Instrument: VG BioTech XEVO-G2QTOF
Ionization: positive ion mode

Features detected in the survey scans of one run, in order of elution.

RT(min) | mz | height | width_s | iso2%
0.76 | 88.990 | 1.4e3 | 3 | -
0.76 | 356.931 | 7.9e2 | 2 | -
0.76 | 868.839 | 7.8e2 | 2 | -
0.76 | 220.981 | 1.3e3 | 3 | -
0.76 | 243.998 | 9.8e2 | 4 | -
0.76 | 413.923 | 7.3e2 | 2 | -
0.76 | 453.905 | 6.9e2 | 1 | -
0.76 | 726.869 | 6.8e2 | 3 | -
0.76 | 286.958 | 1.4e3 | 5 | -
0.76 | 525.907 | 1.4e3 | 2 | -
0.76 | 265.015 | 1.3e3 | 4 | -
0.76 | 611.890 | 1.3e3 | 3 | -
0.76 | 583.894 | 1.2e3 | 3 | -
0.76 | 146.165 | 1.1e3 | 3 | -
0.76 | 219.984 | 1.1e3 | 3 | -
0.76 | 614.886 | 8.2e2 | 3 | -
0.76 | 470.913 | 7.6e2 | 2 | -
0.76 | 297.942 | 7.0e2 | 2 | -
0.76 | 74.032 | 5.7e2 | 1 | -
0.76 | 82.537 | 1.5e3 | 4 | -
0.76 | 452.902 | 1.3e3 | 3 | -
0.76 | 298.943 | 6.5e2 | 1 | -
0.76 | 355.931 | 6.0e2 | 1 | -
0.76 | 870.840 | 5.9e2 | 2 | -
0.77 | 526.903 | 1.5e3 | 4 | -
0.77 | 94.044 | 1.2e3 | 5 | -
0.77 | 354.933 | 1.2e3 | 4 | -
0.77 | 66.019 | 8.2e2 | 3 | -
0.77 | 755.862 | 6.0e2 | 2 | -
0.77 | 450.903 | 1.4e3 | 4 | -
0.77 | 582.893 | 1.2e3 | 3 | -
0.77 | 82.014 | 1.2e3 | 4 | -
0.77 | 414.921 | 5.9e2 | 2 | -
0.77 | 727.861 | 5.9e2 | 2 | -
0.77 | 524.903 | 1.6e3 | 4 | -
0.77 | 134.996 | 1.4e3 | 4 | -
0.77 | 243.001 | 8.4e2 | 4 | -
0.77 | 698.871 | 8.2e2 | 1 | -
0.77 | 469.919 | 5.7e2 | 1 | -
0.77 | 240.950 | 5.7e2 | 1 | -
0.77 | 612.888 | 1.8e3 | 4 | -
0.77 | 411.925 | 1.6e3 | 4 | -
0.77 | 610.891 | 1.5e3 | 3 | -
0.77 | 115.988 | 1.3e3 | 4 | -
0.77 | 87.994 | 1.0e3 | 4 | -
0.77 | 355.936 | 9.7e2 | 1 | -
0.77 | 158.010 | 7.3e2 | 3 | -
0.77 | 468.913 | 7.2e2 | 3 | -
0.77 | 287.960 | 7.0e2 | 4 | -
0.77 | 528.902 | 6.6e2 | 3 | -
0.77 | 186.958 | 5.6e2 | 3 | -
0.78 | 527.903 | 8.1e2 | 4 | -
0.78 | 869.849 | 7.4e2 | 1 | -
0.78 | 452.899 | 1.2e3 | 1 | -
0.78 | 204.969 | 1.0e3 | 3 | -
0.78 | 356.930 | 7.4e2 | 1 | -
0.78 | 498.907 | 1.0e3 | 4 | -
0.78 | 113.009 | 7.4e2 | 3 | -
0.78 | 185.965 | 6.3e2 | 1 | -
0.78 | 497.909 | 9.6e2 | 3 | -
0.78 | 585.892 | 7.8e2 | 3 | -
0.78 | 644.877 | 7.1e2 | 1 | -
0.78 | 538.885 | 5.7e2 | 3 | -
0.78 | 451.903 | 1.1e3 | 4 | -
0.78 | 868.848 | 7.6e2 | 0 | -
0.78 | 145.172 | 7.3e2 | 1 | -
0.78 | 499.911 | 6.6e2 | 1 | -
0.79 | 753.866 | 7.0e2 | 3 | -
0.79 | 146.164 | 1.1e3 | 1 | -
0.79 | 234.180 | 1.1e3 | 1 | -
0.79 | 94.043 | 5.5e2 | 1 | -
0.80 | 434.847 | 1.5e3 | 1 | -
0.80 | 145.169 | 1.4e3 | 2 | -
0.80 | 237.905 | 9.4e2 | 1 | -
0.80 | 238.902 | 1.6e3 | 1 | -
0.80 | 324.864 | 1.2e3 | 1 | -
0.80 | 686.726 | 6.0e2 | 1 | -
0.80 | 489.785 | 8.1e2 | 1 | -
0.80 | 602.777 | 6.7e2 | 1 | -
0.80 | 436.843 | 6.1e2 | 1 | -
0.80 | 406.825 | 1.5e3 | 1 | -
0.80 | 658.713 | 1.1e3 | 1 | -
0.81 | 572.751 | 1.4e3 | 1 | -
0.81 | 742.684 | 6.1e2 | 1 | -
0.81 | 826.628 | 5.5e2 | 1 | -
0.81 | 656.713 | 1.6e3 | 1 | -
0.81 | 742.673 | 8.7e2 | 1 | 25
0.81 | 908.603 | 8.0e2 | 1 | 80
0.81 | 824.640 | 5.5e2 | 1 | -
0.81 | 740.667 | 8.4e2 | 1 | -
0.81 | 742.661 | 5.6e2 | 1 | -
0.81 | 740.677 | 7.3e2 | 1 | -
0.81 | 210.884 | 7.0e2 | 1 | -
0.81 | 546.716 | 5.7e2 | 1 | -
0.81 | 1132.458 | 5.6e2 | 1 | -
0.82 | 626.694 | 1.8e3 | 2 | -
0.82 | 710.654 | 1.4e3 | 1 | -
0.82 | 628.689 | 8.8e2 | 1 | -
0.82 | 712.656 | 7.4e2 | 2 | -
0.82 | 963.549 | 6.9e2 | 1 | -
0.82 | 796.616 | 6.8e2 | 1 | -
0.82 | 794.627 | 6.6e2 | 1 | -
0.82 | 1005.515 | 6.0e2 | 1 | -
0.82 | 546.728 | 1.0e3 | 2 | -
0.82 | 962.531 | 9.8e2 | 1 | 90
0.82 | 794.615 | 9.6e2 | 2 | -
0.82 | 878.580 | 9.6e2 | 1 | -
0.82 | 1046.504 | 6.4e2 | 1 | -
0.82 | 1048.493 | 8.0e2 | 1 | -
0.82 | 884.549 | 7.7e2 | 1 | -
0.82 | 802.574 | 6.7e2 | 1 | -
0.83 | 294.844 | 1.4e3 | 2 | -
0.83 | 634.651 | 9.2e2 | 1 | -
0.83 | 800.575 | 7.8e2 | 1 | -
0.83 | 550.689 | 6.3e2 | 1 | -
0.83 | 716.627 | 7.4e2 | 1 | -
0.83 | 968.503 | 5.7e2 | 2 | -
0.83 | 886.531 | 5.7e2 | 1 | -
0.83 | 970.491 | 5.5e2 | 1 | -
0.83 | 796.602 | 5.7e2 | 1 | -
0.83 | 374.807 | 1.6e3 | 1 | -
0.83 | 548.690 | 1.3e3 | 1 | -
0.83 | 718.609 | 9.4e2 | 1 | -
0.83 | 550.679 | 7.4e2 | 1 | -
0.83 | 716.612 | 1.4e3 | 1 | -
0.84 | 632.651 | 1.8e3 | 1 | -
0.84 | 382.763 | 1.7e3 | 1 | -
0.84 | 466.719 | 8.1e2 | 1 | -
0.84 | 214.047 | 6.3e2 | 1 | -
0.84 | 376.101 | 1.7e3 | 2 | -
0.84 | 236.079 | 9.9e2 | 2 | -
0.84 | 532.701 | 9.7e2 | 1 | -
0.84 | 534.702 | 8.0e2 | 1 | -
0.84 | 448.741 | 6.6e2 | 1 | -
0.84 | 376.094 | 1.4e3 | 1 | -
0.84 | 282.815 | 1.3e3 | 1 | -
0.84 | 208.972 | 6.9e2 | 1 | -
0.85 | 286.777 | 1.0e3 | 1 | -
0.85 | 247.910 | 5.8e2 | 1 | -
0.85 | 165.966 | 5.7e2 | 1 | -
0.85 | 386.726 | 8.0e2 | 1 | -
0.85 | 288.778 | 6.7e2 | 1 | -
0.85 | 224.987 | 6.2e2 | 1 | -
0.85 | 209.958 | 5.9e2 | 1 | -
0.85 | 173.128 | 1.7e3 | 1 | -
0.85 | 114.892 | 1.4e3 | 1 | -
0.85 | 222.028 | 1.2e3 | 1 | -
0.85 | 176.091 | 8.3e2 | 2 | -
0.85 | 309.061 | 7.5e2 | 1 | -
0.85 | 175.118 | 6.0e2 | 1 | -
0.85 | 360.708 | 5.7e2 | 1 | -
0.85 | 362.711 | 7.3e2 | 1 | -
0.85 | 382.086 | 6.5e2 | 3 | -
0.85 | 167.021 | 6.0e2 | 1 | -
0.86 | 484.705 | 7.5e2 | 1 | -
0.86 | 109.027 | 1.3e3 | 2 | -
0.86 | 181.070 | 1.3e3 | 2 | -
0.86 | 310.810 | 8.0e2 | 0 | -
0.86 | 373.029 | 7.3e2 | 1 | -
0.86 | 335.078 | 6.3e2 | 1 | -
0.87 | 357.024 | 6.7e2 | 1 | -
0.87 | 134.045 | 1.2e3 | 1 | -
0.87 | 120.065 | 1.2e3 | 2 | -
0.87 | 81.033 | 8.2e2 | 2 | -
0.87 | 335.072 | 1.0e3 | 1 | -
0.87 | 258.109 | 8.7e2 | 1 | -
0.87 | 84.044 | 7.9e2 | 2 | -
0.88 | 102.055 | 1.1e3 | 2 | -
0.88 | 131.052 | 7.2e2 | 2 | -
0.88 | 162.111 | 9.8e2 | 2 | -
0.88 | 169.049 | 6.0e2 | 3 | -
0.89 | 335.075 | 1.2e3 | 1 | -
0.89 | 357.026 | 8.5e2 | 2 | -
0.89 | 247.058 | 1.8e3 | 4 | -
0.89 | 149.044 | 7.8e2 | 3 | -
0.90 | 285.013 | 8.6e2 | 3 | -
0.90 | 249.036 | 1.1e3 | 2 | -
0.91 | 174.885 | 6.5e2 | 1 | -
0.91 | 335.078 | 7.5e2 | 1 | -
0.91 | 455.117 | 1.4e3 | 2 | -
0.91 | 335.073 | 7.3e2 | 1 | -
0.92 | 173.021 | 8.3e2 | 4 | -
0.92 | 324.075 | 6.4e2 | 1 | -
0.92 | 160.096 | 1.5e3 | 2 | -
0.92 | 383.095 | 8.5e2 | 1 | -
0.92 | 193.070 | 1.0e3 | 2 | -
0.92 | 307.043 | 9.2e2 | 1 | -
0.92 | 263.016 | 6.6e2 | 2 | -
0.92 | 157.049 | 6.1e2 | 4 | -
0.92 | 153.075 | 1.5e3 | 3 | -
0.92 | 217.082 | 1.2e3 | 2 | -
0.93 | 517.006 | 6.6e2 | 1 | -
0.93 | 87.045 | 5.6e2 | 2 | -
0.93 | 117.054 | 9.4e2 | 2 | -
0.93 | 490.181 | 7.3e2 | 1 | -
0.93 | 203.048 | 1.1e3 | 3 | -
0.93 | 225.016 | 1.1e3 | 3 | -
0.93 | 441.099 | 9.4e2 | 2 | -
0.93 | 123.065 | 8.2e2 | 1 | -
0.93 | 163.059 | 1.4e3 | 3 | -
